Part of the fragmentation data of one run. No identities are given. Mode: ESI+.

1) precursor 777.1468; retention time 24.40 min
184.037(999),
142.099(200),
513.200(95),
86.007(79),
580.905(54),
719.331(49),
384.811(48),
544.846(45),
432.139(44),
718.135(42)

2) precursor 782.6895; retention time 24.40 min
88.897(999),
88.000(494),
100.039(474),
182.888(324),
128.024(237),
497.370(228),
185.957(201),
126.984(181),
496.383(177),
98.078(167)

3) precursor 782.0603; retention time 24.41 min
183.982(999)

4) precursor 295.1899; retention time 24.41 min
225.024(999),
91.097(237),
72.955(213),
226.995(158),
56.973(82),
221.076(36)

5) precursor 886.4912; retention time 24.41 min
527.288(999),
479.344(522),
86.047(462),
478.332(352),
480.367(346),
184.122(329),
427.081(233),
259.028(209),
600.626(173),
607.161(168)

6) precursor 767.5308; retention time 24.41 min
184.111(999),
626.533(206),
185.030(157),
86.066(67),
625.484(44),
767.527(38),
624.534(34)

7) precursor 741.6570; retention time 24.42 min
184.044(999),
185.083(397),
186.079(311),
86.089(54),
187.049(39),
124.983(32)

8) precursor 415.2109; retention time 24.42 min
119.118(999),
345.918(713),
120.074(552),
72.977(332),
91.047(304),
344.890(273),
74.054(83),
151.009(63),
92.020(59),
151.928(33)

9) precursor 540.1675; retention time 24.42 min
301.045(999),
303.027(369),
419.029(341),
340.355(328),
302.024(310),
283.166(221),
300.034(204),
299.160(183),
507.213(165),
169.020(139)

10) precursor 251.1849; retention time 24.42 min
59.011(999),
235.231(941),
196.155(684),
148.992(560),
59.950(342),
56.934(335),
234.109(283),
224.240(223),
98.965(216),
100.879(183)

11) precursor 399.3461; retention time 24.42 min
56.986(999),
110.989(908),
267.174(801),
249.270(698),
311.246(692),
129.114(661),
101.109(531),
372.694(444),
85.094(441),
276.982(420)

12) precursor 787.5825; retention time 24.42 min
184.061(999),
186.020(645),
185.073(527),
187.050(209),
86.095(105),
646.450(94),
188.038(46),
87.052(37)

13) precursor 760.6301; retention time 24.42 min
183.997(999),
184.989(293),
577.605(154),
186.044(107),
701.614(79)

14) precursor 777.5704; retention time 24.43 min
184.106(999),
185.076(132),
86.079(124),
124.952(50),
479.235(39),
104.068(34)

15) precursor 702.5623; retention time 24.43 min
184.045(999),
578.553(539),
185.041(146)

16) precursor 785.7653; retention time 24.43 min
185.062(999),
185.948(779),
187.032(102)

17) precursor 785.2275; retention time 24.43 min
184.120(999),
185.059(394),
186.064(280),
187.061(33)

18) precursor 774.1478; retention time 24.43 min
184.024(999),
239.075(317),
382.758(311),
314.879(295),
576.866(286),
314.148(282),
512.731(262),
757.456(259),
508.853(224),
540.813(221)

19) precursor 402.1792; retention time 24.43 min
99.021(999),
225.960(556),
225.023(551),
296.178(493),
239.100(349),
221.087(343),
240.026(342),
222.193(311),
100.087(282),
347.217(260)

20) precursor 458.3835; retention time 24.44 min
127.127(999),
181.027(489),
198.902(367),
308.325(325),
203.147(307),
402.214(229),
109.046(180),
153.041(158),
139.091(129),
315.064(118)

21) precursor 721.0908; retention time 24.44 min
184.055(999),
597.493(183),
147.037(152),
575.635(84),
565.247(79),
185.162(78),
86.075(69),
111.062(38),
623.378(36),
662.262(36)

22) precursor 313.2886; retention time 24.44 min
91.093(999),
149.025(512),
99.025(131),
81.040(69),
95.072(60),
159.117(56),
187.064(56),
135.096(51),
109.080(50),
56.965(44)

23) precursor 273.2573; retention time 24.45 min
147.082(999),
161.098(852),
133.092(767),
95.075(716),
119.125(687),
109.088(585),
105.093(545),
107.068(525),
81.040(469),
121.069(434)

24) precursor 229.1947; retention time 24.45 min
100.038(999),
147.071(215),
173.097(191),
68.994(190),
133.127(183),
95.053(181),
81.047(125),
121.118(123),
114.006(118),
135.115(116)

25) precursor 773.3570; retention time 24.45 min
184.049(999),
314.274(394),
185.149(213),
649.719(147),
146.966(134),
186.112(113),
224.971(93),
649.343(76),
97.049(75),
490.075(72)

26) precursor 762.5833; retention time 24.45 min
184.053(999),
579.612(859),
703.621(534),
185.032(443),
186.103(405),
578.621(215),
187.091(134),
577.595(74),
146.962(66),
702.515(55)

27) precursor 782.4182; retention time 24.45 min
183.886(999),
183.111(96),
497.393(47),
496.427(38),
98.929(34),
185.988(32)

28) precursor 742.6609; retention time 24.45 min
184.087(999),
186.032(282),
185.076(262),
186.945(70)

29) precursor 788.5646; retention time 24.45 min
184.042(999),
186.081(153),
86.108(133),
310.262(96),
556.302(92),
185.085(75),
267.266(65),
95.103(63),
647.557(49),
187.101(48)

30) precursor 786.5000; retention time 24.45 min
184.072(999),
185.058(487),
186.056(478),
187.005(109),
86.113(80),
125.007(31)

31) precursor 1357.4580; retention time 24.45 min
589.742(999),
616.971(917),
574.735(829),
617.988(822),
575.521(764),
462.830(688),
463.996(673),
532.655(659),
521.856(645),
588.833(640)

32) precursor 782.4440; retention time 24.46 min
184.001(999),
185.868(539)

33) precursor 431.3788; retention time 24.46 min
167.080(999),
164.991(435),
166.009(352),
151.083(164),
177.015(163),
179.017(153),
207.125(150),
71.027(137),
56.916(125),
193.015(113)

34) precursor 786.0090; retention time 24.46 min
184.079(999),
185.022(378),
186.021(227),
86.083(69)

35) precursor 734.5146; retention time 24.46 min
184.087(999),
185.062(280),
186.012(129)

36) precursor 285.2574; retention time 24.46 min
56.995(999),
81.064(902),
144.931(667),
95.039(652),
96.126(651),
190.148(650),
83.032(577),
121.064(525),
134.055(523),
175.999(475)

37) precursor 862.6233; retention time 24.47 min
184.035(999),
264.326(286),
185.044(264),
621.525(167),
844.534(76),
104.057(71),
86.033(65),
283.807(53),
308.156(49),
284.824(46)

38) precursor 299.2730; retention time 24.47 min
95.086(999),
135.129(744),
81.083(701),
173.136(670),
145.088(664),
147.178(639),
159.035(597),
109.063(581),
56.910(569),
133.114(546)

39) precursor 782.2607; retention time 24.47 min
183.830(999),
86.945(289),
496.421(95),
478.367(50),
526.350(47)

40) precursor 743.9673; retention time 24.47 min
183.988(999),
186.045(479),
185.013(403),
187.040(155),
511.843(83),
188.118(83),
538.933(77),
469.663(75),
454.973(58),
412.687(45)

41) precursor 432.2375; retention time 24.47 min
119.081(999),
120.114(535),
135.077(344),
166.986(255),
136.127(210),
71.032(207),
85.070(174),
56.960(133),
148.957(132),
111.103(115)

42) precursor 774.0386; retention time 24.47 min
184.127(999),
442.898(317),
484.876(317),
427.830(228),
426.851(213),
511.838(200),
543.915(199),
653.595(168),
468.946(157),
512.163(137)

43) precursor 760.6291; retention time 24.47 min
579.631(999),
184.138(723),
703.647(663),
185.080(355),
186.025(333),
578.614(258),
86.091(167),
577.558(132),
702.590(93),
187.022(78)

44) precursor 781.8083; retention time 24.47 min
183.841(999),
183.212(314),
496.359(106),
478.354(56),
127.917(47),
526.395(42),
106.883(32)

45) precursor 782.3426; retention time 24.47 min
183.983(999),
86.940(363),
497.387(45),
496.383(31)

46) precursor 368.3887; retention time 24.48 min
101.092(999),
353.190(853),
198.004(467),
312.175(362),
350.123(300),
102.050(276),
56.987(248),
354.739(219),
311.170(189),
196.864(188)

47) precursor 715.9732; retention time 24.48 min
384.773(999),
510.916(857),
578.910(694),
426.833(630),
605.985(529),
468.705(475),
441.792(438),
514.826(370),
356.720(260),
183.940(220)

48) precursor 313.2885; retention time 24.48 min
92.084(999),
149.024(664),
225.075(591),
149.930(520),
54.935(493),
81.062(338),
56.941(145),
225.975(114),
159.962(89),
99.079(80)

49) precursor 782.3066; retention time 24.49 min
183.913(999),
86.986(310),
496.415(103),
526.400(50),
478.395(46),
99.868(33)

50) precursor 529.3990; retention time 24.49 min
184.036(999),
104.135(821),
185.076(233),
105.070(224),
512.485(222),
369.246(145),
474.308(101),
86.086(68)

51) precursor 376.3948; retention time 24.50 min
147.062(999),
98.985(986),
319.102(613),
109.119(609),
161.086(572),
215.034(572),
357.366(564),
95.076(538),
135.035(521),
81.036(513)

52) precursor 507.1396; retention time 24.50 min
122.962(999),
104.096(864),
183.976(545),
381.662(299),
124.101(262),
452.257(234),
412.062(225),
490.577(130),
353.690(129),
243.878(115)

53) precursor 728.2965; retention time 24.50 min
184.060(999),
286.306(930),
587.490(169),
86.078(62),
669.317(59),
286.867(52),
545.383(37),
432.947(35),
523.314(35),
545.795(34)

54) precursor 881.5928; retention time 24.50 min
184.001(999),
286.973(518),
216.090(200),
290.168(167),
527.269(162),
604.638(160),
504.165(152),
307.128(143),
281.970(139),
822.812(129)

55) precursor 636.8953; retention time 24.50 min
581.256(999),
470.808(433),
525.156(389),
386.807(303),
429.031(216),
443.706(168),
485.834(147),
400.937(139),
442.794(139),
484.783(129)

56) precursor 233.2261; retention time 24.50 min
173.006(999),
217.117(910),
155.065(728),
111.039(587),
101.063(175),
44.931(164),
199.085(146),
89.056(138),
122.133(134),
71.026(112)

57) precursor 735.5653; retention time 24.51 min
184.129(999),
185.092(335),
186.094(213),
86.077(38),
187.056(37)

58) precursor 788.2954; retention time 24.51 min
267.270(999),
184.081(559),
310.245(340),
95.045(90),
80.956(70),
97.108(64),
109.124(48),
266.323(46),
267.827(44),
186.100(40)

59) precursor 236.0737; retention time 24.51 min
219.053(999),
140.951(565),
95.056(532),
56.932(370),
180.188(365),
104.111(243),
55.931(179),
57.938(119),
105.075(105),
77.053(77)

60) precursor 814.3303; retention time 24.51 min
184.091(999),
186.054(283),
185.042(185),
631.548(136),
86.076(129),
625.426(55),
673.579(54),
187.040(48),
631.163(46),
104.050(43)

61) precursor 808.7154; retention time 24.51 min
87.057(999),
522.383(576),
99.938(483),
127.830(364),
504.394(278),
526.353(270),
99.135(251),
339.363(158),
86.008(128),
625.565(126)

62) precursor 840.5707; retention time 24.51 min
556.374(999),
184.103(857),
373.274(106),
794.679(103),
611.570(96),
657.548(91),
257.929(61),
104.079(60),
282.076(47),
780.328(44)

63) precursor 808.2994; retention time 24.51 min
183.832(999),
522.420(96),
504.395(50),
526.413(48),
86.072(31)

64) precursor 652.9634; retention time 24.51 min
581.252(999),
553.910(859),
637.335(674),
526.799(559),
469.934(364),
511.925(258),
525.173(256),
484.972(191),
428.004(145),
586.062(124)

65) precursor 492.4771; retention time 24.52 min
236.256(999),
264.306(529),
254.204(180),
363.292(133),
419.205(90),
282.194(57),
474.497(34)

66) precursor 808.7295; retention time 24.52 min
183.999(999),
104.982(101),
523.391(93),
185.932(75),
522.449(72),
527.394(52),
100.067(49),
505.426(48),
98.904(46),
504.429(39)

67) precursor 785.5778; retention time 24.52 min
184.222(999),
185.027(382),
185.988(268),
187.046(34)

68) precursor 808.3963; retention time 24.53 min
183.873(999),
183.217(187),
522.379(102),
105.100(51),
504.414(51),
526.404(43)

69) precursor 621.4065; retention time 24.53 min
509.294(999),
453.254(971),
565.393(421),
397.156(180),
183.960(31)

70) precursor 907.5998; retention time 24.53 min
630.636(999),
628.627(714),
184.063(388),
86.022(310),
203.252(194),
629.521(185),
527.216(164),
724.646(162),
90.923(148),
341.198(147)

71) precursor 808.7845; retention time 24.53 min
183.813(999),
522.415(98),
126.092(74),
99.046(64),
504.398(51),
526.373(47),
105.027(39),
86.115(38)

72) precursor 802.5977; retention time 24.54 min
621.550(999),
745.507(318),
146.995(202),
184.138(186),
86.076(121),
599.550(99),
313.314(66),
489.272(34)

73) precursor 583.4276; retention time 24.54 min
471.361(999),
527.373(881),
341.318(208),
154.899(159),
415.217(90),
528.003(52)

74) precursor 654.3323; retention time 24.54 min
637.329(999),
581.178(938),
81.055(755),
95.058(685),
93.117(479),
109.134(432),
97.123(406),
71.088(392),
121.016(388),
119.147(380)

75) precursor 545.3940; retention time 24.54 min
184.011(999),
104.000(218),
185.068(191),
108.980(154),
81.074(151),
356.263(124),
135.119(103),
95.099(103),
489.385(96),
149.162(68)

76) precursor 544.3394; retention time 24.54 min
184.093(999),
104.061(181),
355.269(122),
383.353(44)

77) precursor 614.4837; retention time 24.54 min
614.476(999),
133.030(546),
357.212(298),
597.537(235),
177.121(223),
109.100(171),
355.119(163),
327.158(162),
596.334(152),
71.065(144)

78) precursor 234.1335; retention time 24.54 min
217.081(999),
173.042(940),
155.090(756),
111.053(666),
129.001(174),
101.015(172),
57.008(160),
147.046(112),
198.972(90),
216.012(83)

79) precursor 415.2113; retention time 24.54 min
119.066(999),
120.097(527),
346.901(394),
361.320(230),
73.069(187),
148.991(176),
199.033(156),
56.966(127),
111.032(92),
399.334(88)

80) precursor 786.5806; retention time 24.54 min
184.063(999),
185.091(354),
186.085(314),
187.030(82),
86.117(68)

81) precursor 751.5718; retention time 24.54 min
569.543(999),
693.517(625),
184.118(218),
568.512(141),
86.058(99),
146.920(63),
692.528(40)

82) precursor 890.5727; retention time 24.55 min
630.599(999),
342.287(621),
341.367(436),
343.264(421),
629.680(345),
628.598(264),
344.425(180),
81.073(159),
95.124(142),
184.085(119)

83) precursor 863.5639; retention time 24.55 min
603.613(999),
265.235(193),
264.270(153),
184.020(132),
81.069(71),
95.050(58),
97.064(55),
339.298(42),
109.077(37),
521.462(37)

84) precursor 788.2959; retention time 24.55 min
268.255(999),
267.254(640),
184.033(318),
311.354(153),
310.253(91),
86.021(55),
95.110(50),
606.613(44),
730.484(40),
475.197(30)

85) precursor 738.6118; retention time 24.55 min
184.113(999),
185.011(295),
185.990(118)

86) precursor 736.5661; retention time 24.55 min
184.074(999),
185.066(132),
186.094(102),
368.375(81),
86.106(50),
187.138(30)

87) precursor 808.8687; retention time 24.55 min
183.805(999),
87.078(380),
88.073(283),
105.044(71),
522.429(65),
504.390(35),
526.387(33)

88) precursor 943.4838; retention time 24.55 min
361.175(999),
341.228(779),
224.983(472),
373.070(341),
167.076(336),
228.960(336),
271.099(333),
249.197(322),
188.958(319),
627.673(316)

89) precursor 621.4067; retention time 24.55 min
510.246(999),
454.286(863),
566.388(618),
453.301(407),
184.105(331),
509.269(184),
397.135(74),
510.729(71),
398.138(65),
568.713(45)

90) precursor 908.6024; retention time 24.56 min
184.009(999),
631.466(550),
284.045(440),
630.969(341),
629.464(341),
342.225(334),
268.219(312),
630.515(280),
588.509(253),
523.714(249)

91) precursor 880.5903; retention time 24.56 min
184.127(999),
605.572(489),
604.669(257),
699.504(252),
85.998(239),
267.867(195),
283.928(148),
478.331(134),
321.940(130),
294.008(130)

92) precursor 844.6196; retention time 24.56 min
184.044(999),
661.499(674),
264.267(610),
86.051(114),
252.242(105),
520.567(71),
282.273(58),
349.020(44),
490.377(30)

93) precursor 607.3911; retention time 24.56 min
495.295(999),
551.363(734),
439.173(282),
81.010(102),
95.087(92),
239.265(63),
133.093(63),
68.962(52),
67.001(52),
225.044(50)

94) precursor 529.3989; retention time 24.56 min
184.050(999),
262.230(936),
104.027(808),
472.195(654),
510.435(243),
86.098(215),
308.254(179),
70.994(164),
416.272(163),
471.359(158)

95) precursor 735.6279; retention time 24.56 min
184.066(999),
185.071(366),
186.070(295),
86.080(40),
187.102(39)

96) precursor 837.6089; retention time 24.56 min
184.106(999),
185.060(376),
186.078(178),
577.581(100),
86.102(66)

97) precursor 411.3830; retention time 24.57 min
411.385(999),
67.020(375),
113.043(309),
85.095(272),
95.078(186),
71.098(138),
376.373(108),
56.972(97),
80.958(79),
130.996(61)

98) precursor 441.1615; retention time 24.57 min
99.037(999),
351.994(350),
111.041(212),
129.055(182),
381.409(180),
101.120(175),
159.037(161),
385.187(94),
356.675(93),
315.154(90)

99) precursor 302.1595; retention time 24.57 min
99.059(999),
212.974(137),
54.924(96),
102.071(93),
141.044(93),
123.137(50),
95.092(37),
56.901(33)

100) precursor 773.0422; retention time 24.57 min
314.299(999),
490.148(588),
239.115(505),
269.232(475),
490.873(427),
221.115(401),
491.355(369),
184.088(333),
83.107(329),
225.070(262)

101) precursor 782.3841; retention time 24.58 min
183.847(999),
87.120(230),
496.412(85),
182.986(42),
478.364(42),
526.398(37)

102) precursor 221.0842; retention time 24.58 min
149.004(999),
91.065(223),
72.958(216),
209.073(120),
93.129(112),
57.034(74),
176.923(70),
75.010(66),
120.999(51),
69.006(45)

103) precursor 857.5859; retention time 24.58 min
674.618(999),
184.077(583),
146.949(400),
798.523(367),
652.544(260),
185.092(82),
673.543(65),
798.989(63),
123.161(43),
329.869(40)

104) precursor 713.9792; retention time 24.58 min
424.906(999),
382.683(825),
603.934(700),
508.885(502),
354.806(303),
466.708(273),
577.097(261),
439.752(230),
481.770(225),
509.306(221)

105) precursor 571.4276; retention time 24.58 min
460.287(999),
516.363(677),
425.451(227),
537.565(221),
184.223(140),
459.354(109),
81.035(102),
83.095(98),
404.177(96),
85.054(87)

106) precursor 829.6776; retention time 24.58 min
184.070(999),
646.594(702),
770.556(218),
829.683(169),
86.069(134),
283.922(79),
185.004(76),
645.608(76),
146.895(72),
624.475(61)

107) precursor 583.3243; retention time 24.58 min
471.383(999),
527.514(919),
341.261(187),
155.006(151),
415.266(79)

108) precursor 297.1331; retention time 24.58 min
226.987(999),
225.092(415),
56.934(275),
72.969(232),
282.981(229),
54.940(221),
91.024(182),
228.890(174),
69.044(164),
81.024(155)

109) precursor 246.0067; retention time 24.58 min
115.069(999),
69.098(444),
162.054(245),
97.078(109),
100.988(97),
83.113(85),
217.823(66),
56.934(64),
114.102(62),
54.934(55)

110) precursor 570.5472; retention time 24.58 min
459.348(999),
515.429(510),
95.042(284),
81.071(216),
109.139(195),
71.009(189),
272.320(138),
225.202(129),
69.053(118),
97.062(117)

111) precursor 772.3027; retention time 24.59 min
184.070(999),
490.067(528),
268.313(271),
185.046(215),
648.637(182),
83.099(124),
534.033(122),
69.049(111),
186.116(95),
225.077(81)

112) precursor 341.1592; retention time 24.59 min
73.001(999),
91.063(856),
99.037(717),
57.039(508),
324.983(280),
95.076(275),
85.033(241),
70.956(218),
54.944(198),
81.062(140)

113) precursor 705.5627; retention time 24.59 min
184.185(999),
185.087(332),
186.052(130),
86.067(37)

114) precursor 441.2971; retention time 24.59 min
99.115(999),
111.056(450),
101.027(392),
129.016(271),
351.919(240),
381.234(229),
352.271(197),
158.927(156),
341.381(147),
83.078(122)

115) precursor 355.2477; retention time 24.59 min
285.028(999),
90.990(752),
72.902(749),
57.054(263),
249.118(233),
269.008(178),
267.043(120),
221.090(82),
95.021(72),
165.122(68)

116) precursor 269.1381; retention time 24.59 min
98.992(999),
57.010(845),
70.997(576),
100.004(428),
158.098(270),
69.053(230),
214.217(179),
54.893(160),
109.129(155),
95.086(149)

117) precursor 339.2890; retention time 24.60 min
283.190(999),
57.008(981),
69.005(956),
97.120(945),
95.127(612),
71.088(589),
111.072(506),
81.019(454),
322.325(419),
55.019(416)

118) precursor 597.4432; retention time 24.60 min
541.381(999),
485.349(350),
429.317(46),
542.064(30)

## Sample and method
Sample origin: Homo sapiens
Instrument: Orbitrap Eclipse
Method: MS/MS in quadrupole linear ion trap
Material: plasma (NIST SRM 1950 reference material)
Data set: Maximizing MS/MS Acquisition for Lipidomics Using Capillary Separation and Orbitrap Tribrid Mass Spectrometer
